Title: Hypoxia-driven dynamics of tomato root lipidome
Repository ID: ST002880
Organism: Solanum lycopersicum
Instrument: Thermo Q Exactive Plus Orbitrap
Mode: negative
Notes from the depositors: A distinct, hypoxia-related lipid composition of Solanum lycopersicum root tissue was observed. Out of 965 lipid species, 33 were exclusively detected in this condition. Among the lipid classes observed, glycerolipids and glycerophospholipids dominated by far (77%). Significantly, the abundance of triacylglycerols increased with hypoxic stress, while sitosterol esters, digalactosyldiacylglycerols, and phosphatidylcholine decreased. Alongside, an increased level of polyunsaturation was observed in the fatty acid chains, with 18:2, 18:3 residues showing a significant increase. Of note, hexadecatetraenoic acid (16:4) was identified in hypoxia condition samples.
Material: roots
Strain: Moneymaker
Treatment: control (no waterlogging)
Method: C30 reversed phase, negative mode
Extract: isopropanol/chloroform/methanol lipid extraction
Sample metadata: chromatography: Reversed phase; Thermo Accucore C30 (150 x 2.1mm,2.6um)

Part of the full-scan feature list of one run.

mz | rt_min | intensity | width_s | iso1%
170.832 | 25.89 | 1.6e5 | 10 | -
165.836 | 25.89 | 1.5e5 | 10 | -
163.839 | 25.89 | 1.4e5 | 11 | -
280.899 | 25.89 | 1.2e5 | 8 | -
168.835 | 25.89 | 1.1e5 | 16 | -
190.859 | 25.89 | 1.1e5 | 10 | -
294.950 | 25.89 | 9.6e4 | 15 | -
241.856 | 25.89 | 9.1e4 | 10 | -
343.853 | 25.89 | 8.1e4 | 11 | -
172.829 | 25.89 | 7.8e4 | 11 | -
319.873 | 25.89 | 7.8e4 | 18 | -
173.868 | 25.89 | 7.6e4 | 10 | -
129.878 | 25.89 | 7.4e4 | 8 | -
243.854 | 25.89 | 6.6e4 | 10 | -
856.681 | 25.95 | 7.0e4 | 10 | -
887.699 | 25.97 | 2.8e5 | 6 | 70
731.635 | 25.97 | 9.0e4 | 6 | -
639.572 | 26.00 | 7.1e4 | 6 | -
112.945 | 26.03 | 2.3e5 | 18 | -
239.060 | 26.03 | 2.0e5 | 8 | -
313.079 | 26.03 | 1.4e5 | 10 | -
165.040 | 26.03 | 1.3e5 | 8 | -
667.604 | 26.03 | 1.0e5 | 10 | 57
592.568 | 26.03 | 6.3e4 | 8 | -
112.980 | 26.05 | 2.8e5 | 31 | -
597.189 | 26.05 | 1.6e5 | 21 | 51
271.016 | 26.05 | 1.5e5 | 18 | -
112.997 | 26.05 | 7.3e4 | 13 | -
437.206 | 26.08 | 1.8e5 | 19 | -
551.542 | 26.11 | 6.7e4 | 15 | 32
211.850 | 26.13 | 1.2e5 | 26 | -
127.039 | 26.13 | 9.2e4 | 34 | -
882.696 | 26.24 | 1.8e5 | 7 | 63
196.854 | 26.24 | 7.2e4 | 26 | -
723.981 | 26.24 | 6.7e4 | 5 | -
112.998 | 26.24 | 6.7e4 | 28 | -
148.918 | 26.27 | 1.7e5 | 89 | -
180.859 | 26.27 | 1.2e5 | 23 | -
157.900 | 26.27 | 9.8e4 | 50 | -
913.715 | 26.30 | 3.4e5 | 8 | 54
239.060 | 26.30 | 2.0e5 | 6 | -
113.024 | 26.30 | 1.6e5 | 10 | -
165.040 | 26.30 | 1.5e5 | 6 | -
313.079 | 26.30 | 1.3e5 | 6 | -
693.619 | 26.32 | 7.3e4 | 6 | -
112.945 | 26.35 | 2.3e5 | 13 | -
887.699 | 26.35 | 1.2e5 | 5 | -
681.620 | 26.35 | 6.3e4 | 8 | -
112.980 | 26.40 | 2.6e5 | 37 | -
437.206 | 26.40 | 2.0e5 | 10 | -
597.189 | 26.40 | 1.7e5 | 15 | -
573.526 | 26.43 | 1.4e5 | 8 | -
643.179 | 26.43 | 6.1e4 | 19 | -
280.898 | 26.46 | 1.7e5 | 8 | -
294.951 | 26.46 | 9.5e4 | 8 | -
551.199 | 26.49 | 6.6e5 | 10 | 28
197.963 | 26.49 | 5.5e5 | 8 | -
154.973 | 26.49 | 2.1e5 | 7 | -
241.856 | 26.49 | 1.8e5 | 8 | -
195.024 | 26.49 | 1.6e5 | 7 | -
183.897 | 26.49 | 1.3e5 | 18 | -
260.916 | 26.49 | 1.3e5 | 122 | -
186.887 | 26.49 | 1.2e5 | 24 | -
243.854 | 26.49 | 1.1e5 | 8 | -
173.868 | 26.49 | 9.9e4 | 10 | -
319.873 | 26.49 | 9.4e4 | 10 | -
251.885 | 26.49 | 8.9e4 | 8 | -
129.878 | 26.49 | 8.2e4 | 10 | -
175.865 | 26.49 | 7.8e4 | 10 | -
246.852 | 26.49 | 7.8e4 | 7 | -
264.935 | 26.49 | 7.8e4 | 8 | -
131.875 | 26.49 | 6.0e4 | 11 | -
220.877 | 26.51 | 4.5e5 | 47 | -
188.887 | 26.51 | 2.5e5 | 31 | -
184.889 | 26.51 | 2.1e5 | 16 | -
320.060 | 26.51 | 8.3e4 | 8 | -
293.049 | 26.51 | 8.3e4 | 8 | -
167.833 | 26.51 | 7.9e4 | 8 | -
192.856 | 26.51 | 7.4e4 | 10 | -
216.879 | 26.54 | 4.0e5 | 47 | -
239.060 | 26.54 | 3.3e5 | 6 | -
313.079 | 26.54 | 2.1e5 | 6 | -
165.040 | 26.54 | 1.9e5 | 6 | -
223.028 | 26.54 | 1.2e5 | 8 | -
913.714 | 26.59 | 2.0e5 | 7 | -
176.912 | 26.62 | 1.8e5 | 7 | -
111.007 | 26.68 | 6.0e4 | 62 | -
112.997 | 26.68 | 6.0e4 | 13 | -
187.888 | 26.73 | 2.2e5 | 49 | -
221.878 | 26.76 | 3.1e5 | 47 | -
239.060 | 26.76 | 2.3e5 | 8 | -
313.079 | 26.76 | 1.9e5 | 8 | -
165.040 | 26.76 | 1.6e5 | 7 | -
223.028 | 26.76 | 1.1e5 | 8 | -
927.730 | 26.78 | 2.1e5 | 10 | 67
695.636 | 26.78 | 6.5e4 | 7 | -
112.981 | 26.87 | 2.0e5 | 11 | -
915.731 | 26.87 | 1.4e5 | 7 | 66
112.981 | 26.89 | 2.7e5 | 52 | -
112.945 | 26.89 | 2.5e5 | 15 | -
112.998 | 26.89 | 8.0e4 | 39 | -
193.879 | 26.92 | 1.1e5 | 28 | -
227.982 | 26.92 | 9.0e4 | 24 | -
190.880 | 26.95 | 1.1e5 | 18 | -
293.049 | 27.00 | 9.0e4 | 13 | -
158.977 | 27.03 | 8.8e4 | 10 | -
197.963 | 27.06 | 6.5e5 | 11 | -
165.836 | 27.06 | 2.9e5 | 11 | -
190.888 | 27.06 | 2.9e5 | 49 | -
163.839 | 27.06 | 2.8e5 | 11 | -
154.973 | 27.06 | 2.0e5 | 11 | -
195.024 | 27.06 | 1.5e5 | 11 | -
280.899 | 27.06 | 1.4e5 | 21 | -
190.859 | 27.06 | 1.3e5 | 15 | -
314.097 | 27.06 | 1.1e5 | 16 | -
129.878 | 27.06 | 8.8e4 | 10 | -
264.935 | 27.06 | 8.6e4 | 10 | -
167.833 | 27.06 | 8.3e4 | 11 | -
192.856 | 27.06 | 7.3e4 | 29 | -
144.027 | 27.06 | 6.0e4 | 11 | -
320.060 | 27.08 | 9.0e4 | 15 | -
239.060 | 27.11 | 3.4e5 | 7 | -
313.079 | 27.11 | 2.4e5 | 7 | 15
165.040 | 27.11 | 2.2e5 | 7 | -
223.028 | 27.11 | 1.1e5 | 8 | -
683.635 | 27.14 | 3.0e5 | 8 | 53
915.730 | 27.19 | 5.0e5 | 7 | 57
112.946 | 27.19 | 2.1e5 | 13 | -
113.024 | 27.19 | 1.1e5 | 15 | -
239.060 | 27.27 | 3.5e5 | 7 | -
313.079 | 27.27 | 2.5e5 | 7 | -
218.878 | 27.27 | 2.5e5 | 10 | -
165.040 | 27.27 | 1.9e5 | 7 | -
223.028 | 27.27 | 1.5e5 | 7 | -
189.888 | 27.27 | 1.3e5 | 10 | -
941.746 | 27.35 | 4.7e5 | 6 | 62
112.981 | 27.35 | 2.5e5 | 18 | -
930.749 | 27.41 | 1.2e5 | 10 | -
195.879 | 27.41 | 8.8e4 | 36 | -
211.846 | 27.43 | 7.1e4 | 29 | -
697.651 | 27.46 | 5.4e5 | 7 | 57
955.761 | 27.49 | 6.5e5 | 8 | 63
929.746 | 27.52 | 2.1e5 | 8 | -
246.852 | 27.52 | 1.4e5 | 78 | -
112.997 | 27.52 | 7.2e4 | 18 | -
239.060 | 27.54 | 3.1e5 | 6 | -
313.079 | 27.54 | 2.3e5 | 6 | -
165.040 | 27.54 | 2.1e5 | 6 | -
223.028 | 27.54 | 1.2e5 | 6 | -
158.892 | 27.54 | 9.9e4 | 141 | -
943.761 | 27.60 | 4.5e5 | 7 | 68
112.980 | 27.60 | 2.4e5 | 44 | -
397.889 | 27.65 | 8.0e4 | 81 | -
956.765 | 27.68 | 3.2e5 | 6 | 32
250.965 | 27.68 | 7.1e4 | 19 | -
112.945 | 27.71 | 2.1e5 | 8 | -
158.977 | 27.71 | 9.0e4 | 23 | -
711.667 | 27.73 | 2.5e5 | 8 | 43
943.761 | 27.84 | 5.4e5 | 7 | 74
147.920 | 27.84 | 1.3e5 | 68 | -
957.777 | 27.90 | 3.0e5 | 7 | 78
112.998 | 27.90 | 9.3e4 | 24 | -
969.777 | 27.98 | 5.6e5 | 8 | 69
725.682 | 28.00 | 3.8e5 | 6 | 50
319.873 | 28.00 | 2.3e5 | 75 | -
241.856 | 28.00 | 2.0e5 | 102 | -
248.849 | 28.00 | 1.8e5 | 68 | -
243.854 | 28.00 | 1.5e5 | 78 | -
193.879 | 28.00 | 1.3e5 | 107 | -
268.876 | 28.00 | 6.5e4 | 75 | -
113.023 | 28.03 | 3.1e5 | 21 | -
228.906 | 28.03 | 1.7e5 | 115 | -
112.980 | 28.09 | 2.6e5 | 45 | -
194.878 | 28.09 | 1.4e5 | 99 | -
117.935 | 28.11 | 4.0e5 | 262 | -
983.793 | 28.14 | 2.0e5 | 10 | 66
250.847 | 28.17 | 9.2e4 | 78 | -
196.878 | 28.19 | 1.9e5 | 135 | -
190.880 | 28.19 | 1.2e5 | 123 | -
321.870 | 28.19 | 8.6e4 | 55 | -
739.698 | 28.25 | 2.6e5 | 7 | 46
112.946 | 28.25 | 2.4e5 | 45 | -
146.922 | 28.27 | 1.6e5 | 8 | -
112.998 | 28.27 | 7.4e4 | 15 | -
224.880 | 28.36 | 3.0e5 | 114 | -
997.808 | 28.36 | 1.2e5 | 6 | 59
161.889 | 28.36 | 7.0e4 | 112 | -
146.922 | 28.41 | 9.9e4 | 28 | -
985.808 | 28.44 | 1.4e5 | 10 | 74
192.878 | 28.44 | 7.7e4 | 127 | -
248.973 | 28.44 | 7.2e4 | 28 | -
212.964 | 28.44 | 6.7e4 | 50 | -
113.023 | 28.46 | 3.2e5 | 24 | -
753.714 | 28.49 | 2.7e5 | 10 | 57
112.980 | 28.49 | 2.6e5 | 65 | -
272.020 | 28.52 | 6.6e4 | 88 | -
294.950 | 28.57 | 1.8e5 | 107 | 14
293.049 | 28.57 | 1.6e5 | 94 | -
162.887 | 28.57 | 8.2e4 | 68 | -
248.973 | 28.57 | 8.2e4 | 55 | -
198.880 | 28.57 | 8.2e4 | 104 | -
286.027 | 28.57 | 7.4e4 | 96 | -
154.973 | 28.60 | 6.1e5 | 109 | -
280.898 | 28.60 | 2.6e5 | 97 | -
192.890 | 28.60 | 1.3e5 | 125 | -
164.888 | 28.60 | 1.0e5 | 133 | -
219.878 | 28.63 | 4.6e5 | 123 | -
170.832 | 28.63 | 2.9e5 | 115 | -
168.835 | 28.63 | 2.2e5 | 110 | -
113.925 | 28.63 | 1.8e5 | 121 | -
172.829 | 28.63 | 1.7e5 | 101 | -
250.965 | 28.63 | 1.2e5 | 91 | -
320.060 | 28.63 | 1.2e5 | 102 | -
129.975 | 28.63 | 8.0e4 | 67 | -
174.828 | 28.63 | 7.4e4 | 19 | -
172.940 | 28.65 | 7.0e4 | 44 | -
649.651 | 28.65 | 6.2e4 | 28 | -
767.729 | 28.71 | 1.1e5 | 11 | -
113.023 | 28.73 | 3.4e5 | 15 | -
234.924 | 28.76 | 7.0e4 | 112 | -
248.947 | 28.87 | 8.3e4 | 47 | -
112.998 | 28.87 | 8.1e4 | 36 | -
249.964 | 28.90 | 6.1e5 | 120 | -
112.981 | 28.90 | 2.7e5 | 50 | -
252.877 | 28.90 | 7.0e4 | 135 | -
116.920 | 28.92 | 4.3e5 | 223 | -
288.865 | 28.92 | 3.8e5 | 173 | -
113.023 | 28.95 | 3.1e5 | 19 | -
284.867 | 28.98 | 3.4e5 | 392 | -
781.745 | 28.98 | 1.1e5 | 10 | -
195.024 | 29.00 | 5.6e5 | 105 | -
314.097 | 29.00 | 1.2e5 | 109 | -
146.922 | 29.00 | 8.3e4 | 37 | -
119.946 | 29.00 | 6.6e4 | 287 | -
248.974 | 29.03 | 8.0e4 | 32 | -
677.682 | 29.03 | 6.6e4 | 26 | -
249.088 | 29.03 | 6.3e4 | 91 | -
112.980 | 29.14 | 2.6e5 | 31 | -
170.943 | 29.14 | 2.0e5 | 29 | -
146.965 | 29.14 | 1.8e5 | 120 | -
144.027 | 29.14 | 1.8e5 | 92 | -
255.876 | 29.14 | 1.1e5 | 78 | -
259.816 | 29.14 | 8.3e4 | 81 | -
355.074 | 29.14 | 7.8e4 | 117 | -
127.036 | 29.14 | 6.9e4 | 105 | -
264.935 | 29.17 | 2.5e5 | 86 | -
257.819 | 29.17 | 1.4e5 | 105 | -
255.822 | 29.17 | 1.4e5 | 109 | -
286.866 | 29.22 | 2.3e5 | 293 | -
201.076 | 29.22 | 6.4e4 | 365 | -
289.866 | 29.25 | 2.3e5 | 168 | -
227.982 | 29.25 | 1.7e5 | 610 | -
258.876 | 29.25 | 1.2e5 | 92 | -
256.875 | 29.25 | 8.1e4 | 117 | -
211.846 | 29.28 | 1.1e5 | 112 | -
287.866 | 29.30 | 3.6e5 | 177 | -
179.860 | 29.33 | 1.2e5 | 125 | -
112.997 | 29.33 | 6.8e4 | 21 | -
113.023 | 29.36 | 3.2e5 | 19 | -
290.866 | 29.41 | 5.4e5 | 511 | -
213.847 | 29.46 | 1.6e5 | 102 | -
115.002 | 29.46 | 6.0e4 | 233 | -
153.868 | 29.46 | 5.9e4 | 83 | -
216.848 | 29.49 | 1.6e5 | 100 | -
177.859 | 29.55 | 2.3e5 | 126 | -
112.998 | 29.55 | 8.4e4 | 11 | -
180.855 | 29.55 | 7.0e4 | 102 | -
193.854 | 29.55 | 6.0e4 | 117 | -
214.846 | 29.57 | 3.3e5 | 125 | -
194.853 | 29.57 | 5.9e4 | 144 | -
214.851 | 29.60 | 4.2e5 | 126 | -
112.980 | 29.60 | 2.5e5 | 45 | -
292.868 | 29.60 | 2.4e5 | 407 | -
112.945 | 29.60 | 2.2e5 | 19 | -
182.856 | 29.60 | 1.1e5 | 97 | -
112.998 | 29.65 | 7.2e4 | 19 | -
179.856 | 29.65 | 6.1e4 | 92 | -
180.859 | 29.73 | 3.3e5 | 134 | -
134.893 | 29.76 | 3.5e5 | 60 | -
182.861 | 29.76 | 1.4e5 | 112 | -
212.845 | 29.76 | 1.2e5 | 131 | -
208.848 | 29.79 | 5.2e5 | 149 | -
138.019 | 29.79 | 4.4e5 | 263 | -
137.023 | 29.79 | 2.5e5 | 701 | -
174.860 | 29.79 | 2.3e5 | 131 | -
176.858 | 29.79 | 1.6e5 | 113 | -
425.400 | 29.79 | 1.1e5 | 125 | -
113.024 | 29.84 | 2.8e5 | 21 | -
210.848 | 29.87 | 6.4e5 | 136 | -
196.854 | 29.87 | 8.8e4 | 147 | -
523.510 | 29.87 | 7.1e4 | 123 | -
206.850 | 29.90 | 6.0e5 | 134 | -
397.369 | 29.90 | 8.3e4 | 99 | -
178.858 | 29.92 | 2.2e5 | 121 | -
165.018 | 29.92 | 1.2e5 | 285 | -
211.850 | 29.95 | 3.4e5 | 118 | -
313.239 | 29.95 | 1.2e5 | 987 | -
467.447 | 29.98 | 1.2e5 | 139 | -
112.980 | 30.00 | 2.6e5 | 26 | -
159.102 | 30.00 | 7.3e4 | 52 | -
519.173 | 30.00 | 5.9e4 | 102 | -
311.169 | 30.03 | 9.0e4 | 113 | -
537.526 | 30.03 | 7.0e4 | 131 | 47
416.228 | 30.06 | 2.5e5 | 246 | -
165.978 | 30.06 | 2.1e5 | 749 | -
495.479 | 30.06 | 8.9e4 | 141 | -
369.194 | 30.06 | 7.5e4 | 296 | -
339.200 | 30.06 | 6.5e4 | 107 | -
481.463 | 30.09 | 1.3e5 | 110 | -
453.432 | 30.14 | 1.2e5 | 134 | -
439.416 | 30.17 | 1.1e5 | 162 | -
509.494 | 30.17 | 9.9e4 | 120 | -
112.944 | 30.25 | 2.0e5 | 18 | -
295.182 | 30.25 | 1.0e5 | 144 | -
422.186 | 30.33 | 8.5e4 | 87 | -
176.912 | 30.35 | 2.8e5 | 6 | -
233.166 | 30.38 | 7.0e4 | 110 | -
395.166 | 30.41 | 1.4e5 | 124 | -
369.243 | 30.41 | 7.5e4 | 194 | -
203.799 | 30.41 | 6.9e4 | 79 | -
359.190 | 30.44 | 3.3e5 | 558 | 30
139.006 | 30.44 | 9.3e4 | 613 | -
112.980 | 30.46 | 2.7e5 | 57 | -
151.039 | 30.46 | 7.0e4 | 144 | -
181.837 | 30.49 | 5.9e5 | 168 | -
196.811 | 30.49 | 1.5e5 | 97 | -
163.112 | 30.49 | 8.6e4 | 171 | -
200.805 | 30.49 | 8.1e4 | 102 | -
294.180 | 30.49 | 7.3e4 | 330 | -
193.815 | 30.52 | 3.9e5 | 102 | -
179.840 | 30.54 | 6.0e5 | 168 | -
160.841 | 30.54 | 2.5e5 | 107 | -
124.990 | 30.54 | 1.5e5 | 629 | -
164.835 | 30.54 | 8.5e4 | 89 | -
241.758 | 30.54 | 6.8e4 | 86 | -
325.185 | 30.57 | 6.9e4 | 152 | -
371.225 | 30.60 | 4.6e5 | 588 | -
242.082 | 30.60 | 9.7e4 | 387 | -
198.808 | 30.62 | 1.8e5 | 86 | -
183.834 | 30.65 | 2.0e5 | 162 | -
128.034 | 30.65 | 7.9e4 | 522 | -
117.927 | 30.68 | 3.2e5 | 89 | -
386.209 | 30.68 | 8.4e4 | 222 | -
112.981 | 30.70 | 2.6e5 | 50 | -
397.163 | 30.70 | 8.3e4 | 102 | -
271.228 | 30.70 | 7.9e4 | 446 | -
367.907 | 30.73 | 2.7e5 | 314 | -
361.187 | 30.73 | 1.2e5 | 317 | -
222.811 | 30.76 | 1.1e5 | 137 | -
239.067 | 30.78 | 1.2e5 | 613 | -
158.892 | 30.78 | 7.5e4 | 60 | -
439.822 | 30.78 | 7.0e4 | 65 | -
521.437 | 30.78 | 6.0e4 | 134 | -
218.817 | 30.87 | 3.6e5 | 142 | -
372.227 | 30.87 | 7.3e4 | 292 | -
176.913 | 30.89 | 2.7e5 | 6 | -
112.946 | 30.89 | 2.3e5 | 21 | -
162.838 | 30.89 | 2.2e5 | 136 | -
138.019 | 30.92 | 4.7e5 | 412 | -
220.814 | 30.95 | 3.0e5 | 163 | -
112.980 | 30.95 | 2.8e5 | 36 | -
353.213 | 30.97 | 3.0e5 | 624 | -
113.023 | 31.00 | 3.3e5 | 11 | -
527.467 | 31.05 | 1.6e5 | 540 | -
595.861 | 31.05 | 7.0e4 | 86 | -
427.285 | 31.08 | 6.6e4 | 136 | -
273.827 | 31.13 | 6.5e5 | 160 | -
112.973 | 31.13 | 6.3e4 | 49 | -
385.266 | 31.13 | 6.3e4 | 155 | -
112.981 | 31.16 | 2.8e5 | 36 | -
118.926 | 31.16 | 8.7e4 | 198 | -
207.139 | 31.22 | 3.5e5 | 657 | -
259.854 | 31.22 | 6.4e4 | 142 | -
384.263 | 31.24 | 3.5e5 | 426 | -
239.129 | 31.24 | 8.6e4 | 569 | -
275.824 | 31.27 | 6.0e5 | 147 | -
277.821 | 31.27 | 2.1e5 | 136 | -
481.884 | 31.27 | 8.7e4 | 113 | -
483.196 | 31.27 | 6.5e4 | 81 | -
556.501 | 31.27 | 6.0e4 | 332 | -
176.912 | 31.30 | 1.1e5 | 8 | -
211.846 | 31.30 | 7.1e4 | 78 | -
112.980 | 31.38 | 2.8e5 | 23 | -
459.291 | 31.40 | 8.3e4 | 157 | -
158.892 | 31.43 | 7.9e4 | 29 | -
112.945 | 31.46 | 2.8e5 | 6 | -
257.857 | 31.49 | 1.0e5 | 110 | -
152.034 | 31.51 | 1.7e5 | 679 | -
162.019 | 31.51 | 1.4e5 | 895 | -
113.023 | 31.59 | 3.7e5 | 15 | -
112.980 | 31.59 | 3.3e5 | 26 | -
166.050 | 31.59 | 6.9e4 | 457 | -
194.082 | 31.62 | 4.0e5 | 785 | -
112.998 | 31.62 | 8.2e4 | 57 | -
583.530 | 31.65 | 1.1e5 | 418 | -
112.980 | 31.70 | 2.9e5 | 23 | -
183.066 | 31.75 | 6.8e4 | 254 | -
208.142 | 31.75 | 6.4e4 | 94 | -
176.912 | 31.78 | 1.6e5 | 6 | -
460.887 | 31.81 | 6.5e4 | 99 | -
